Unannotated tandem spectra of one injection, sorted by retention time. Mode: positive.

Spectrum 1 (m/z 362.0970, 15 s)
[85.028 8; 97.029 7; 127.038 27; 145.049 18; 163.061 4; 185.042 25; 203.052 100]

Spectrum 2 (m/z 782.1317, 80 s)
[144.080 100; 145.084 11; 161.108 24; 622.028 19]

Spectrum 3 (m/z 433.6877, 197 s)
[119.049 16; 136.075 17; 146.058 14; 147.044 100; 157.098 8; 159.075 11; 159.089 9; 167.083 5; 185.091 6; 187.072 4; 188.070 39; 203.118 6; 204.102 70; 218.116 6; 221.131 9; 242.110 6; 275.173 21; 292.201 53; 313.152 6]

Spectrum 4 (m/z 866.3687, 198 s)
[136.075 23; 185.091 7; 205.096 7; 224.104 7; 242.113 13; 285.155 13; 313.151 41; 314.152 6; 350.133 8; 476.213 6; 499.224 6; 517.239 100; 518.244 37; 519.250 7; 634.278 6; 662.279 17; 663.282 7; 680.304 9; 866.369 14]

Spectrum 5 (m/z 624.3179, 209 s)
[540.006 11; 622.029 100]

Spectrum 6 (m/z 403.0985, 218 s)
[149.047 6; 150.054 8; 163.075 9; 181.019 17; 182.026 86; 183.030 11; 190.090 8; 192.103 78; 193.103 20; 205.109 62; 206.117 100; 207.121 23; 208.128 5; 209.065 12; 238.091 22; 249.099 7]

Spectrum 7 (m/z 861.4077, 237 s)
[136.075 21; 157.097 10; 166.086 7; 183.150 6; 185.093 16; 186.094 4; 211.143 5; 253.120 14; 299.138 40; 300.142 8; 327.134 57; 328.135 14; 332.157 5; 350.171 100; 351.174 27; 369.214 6; 421.208 6; 426.204 14; 497.270 8; 523.255 7; 660.335 9; 761.385 5]

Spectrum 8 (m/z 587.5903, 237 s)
[120.082 7; 136.075 100; 137.077 4; 183.148 12; 235.145 6; 253.112 4; 254.116 4; 299.137 20; 300.137 6; 327.136 7; 377.663 5; 399.675 7; 400.178 5; 421.694 5; 435.674 6; 449.212 7; 457.689 6; 458.177 4; 507.213 4; 558.015 6; 572.739 4]

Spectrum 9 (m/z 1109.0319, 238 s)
[183.149 15; 211.143 28; 212.103 44; 274.092 21; 292.103 10; 309.155 8; 316.148 10; 394.244 8; 413.203 9; 415.234 100; 416.236 23; 422.240 12; 527.246 10; 546.274 8; 737.382 11; 845.414 10; 845.914 9; 950.960 32; 951.461 28; 951.960 19; 952.462 9; 1109.032 49]

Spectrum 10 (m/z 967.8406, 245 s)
[86.097 79; 171.113 56; 173.091 54; 189.123 97; 199.107 61; 203.085 100; 204.088 54; 274.092 95; 311.170 53; 324.155 57; 329.182 56; 701.714 74; 702.046 58; 702.381 58; 707.716 99; 708.053 87; 708.384 56; 739.406 54; 797.933 91; 798.436 82; 860.124 53; 860.453 89]

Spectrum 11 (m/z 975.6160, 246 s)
[86.097 58; 171.112 62; 189.124 64; 198.088 43; 199.107 67; 203.085 100; 268.127 39; 316.169 55; 500.234 38; 640.354 42; 674.371 49; 701.714 63; 702.048 75; 702.377 39; 707.717 78; 708.052 89; 708.385 50; 739.384 63; 769.425 43; 797.933 57; 798.435 69; 860.458 49]

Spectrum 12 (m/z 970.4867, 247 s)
[86.096 69; 171.077 50; 189.123 77; 199.107 73; 203.085 100; 274.094 62; 316.167 49; 324.157 63; 329.181 48; 500.238 45; 701.713 54; 702.047 61; 707.716 86; 708.053 88; 708.381 50; 739.403 58; 769.424 45; 797.937 51; 798.435 65; 860.125 49; 860.461 65; 860.797 45]

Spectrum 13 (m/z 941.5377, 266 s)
[136.076 52; 169.133 16; 181.096 38; 197.128 16; 211.144 18; 231.170 19; 258.107 14; 275.103 16; 292.129 100; 293.132 16; 421.171 79; 422.175 17; 441.308 29; 617.294 17; 730.379 22; 730.953 23; 731.454 20; 825.954 19; 826.456 19; 882.497 16; 882.999 14; 941.537 95]

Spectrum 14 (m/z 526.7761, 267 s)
[70.067 17; 120.081 100; 121.085 16; 166.086 46; 169.098 20; 199.108 21; 217.133 40; 219.149 47; 227.103 74; 228.106 10; 245.127 44; 246.128 9; 247.144 38; 296.161 12; 298.175 9; 316.163 12; 318.180 15; 326.170 18; 415.239 9; 471.222 22; 473.234 9; 524.325 11]

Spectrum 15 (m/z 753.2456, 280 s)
[130.050 12; 145.059 9; 177.034 10; 192.104 9; 207.125 16; 213.996 5; 222.071 24; 253.035 100; 254.037 16; 255.035 10; 270.064 6; 296.077 32; 355.077 21; 382.078 26; 399.104 65; 400.106 12; 401.097 6; 427.099 8; 429.112 5; 453.116 19; 454.118 8; 528.147 26]

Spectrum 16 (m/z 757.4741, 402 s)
[278.222 1; 754.522 1; 757.472 100]

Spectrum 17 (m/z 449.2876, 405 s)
[337.168 3; 401.167 11; 419.178 19; 437.190 5; 449.287 100]

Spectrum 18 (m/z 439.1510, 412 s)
[208.080 9; 383.083 4; 396.094 6; 439.150 100]

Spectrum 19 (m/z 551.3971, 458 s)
[131.001 12; 149.012 15; 167.023 9; 197.120 28; 206.124 28; 243.143 14; 263.237 8; 319.191 13; 337.205 60; 337.274 7; 338.207 15; 355.215 10; 374.258 100; 374.759 59; 375.259 13; 393.230 6]

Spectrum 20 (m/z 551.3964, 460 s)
[95.087 4; 131.002 14; 149.012 19; 167.023 8; 197.120 29; 206.124 32; 243.142 17; 263.238 8; 319.193 14; 337.205 79; 337.274 6; 338.209 20; 355.213 12; 374.258 100; 374.760 47; 375.262 13; 375.763 5; 393.232 7]

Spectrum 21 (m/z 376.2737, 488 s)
[95.086 6; 109.103 4; 112.027 12; 121.103 7; 131.002 18; 149.011 19; 167.023 13; 207.135 9; 223.049 12; 244.153 10; 321.210 13; 322.218 4; 339.220 100; 340.224 23; 357.231 35; 358.235 7]

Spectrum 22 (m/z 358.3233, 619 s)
[161.095 5; 203.144 13; 205.157 8; 217.159 5; 219.173 100; 220.176 16; 273.220 13; 343.299 15; 344.300 6]

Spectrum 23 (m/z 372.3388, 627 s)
[217.158 19; 233.190 100; 234.194 11]

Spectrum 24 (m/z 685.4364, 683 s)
[685.437 100]

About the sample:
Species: Mus musculus
MS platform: impact
Sample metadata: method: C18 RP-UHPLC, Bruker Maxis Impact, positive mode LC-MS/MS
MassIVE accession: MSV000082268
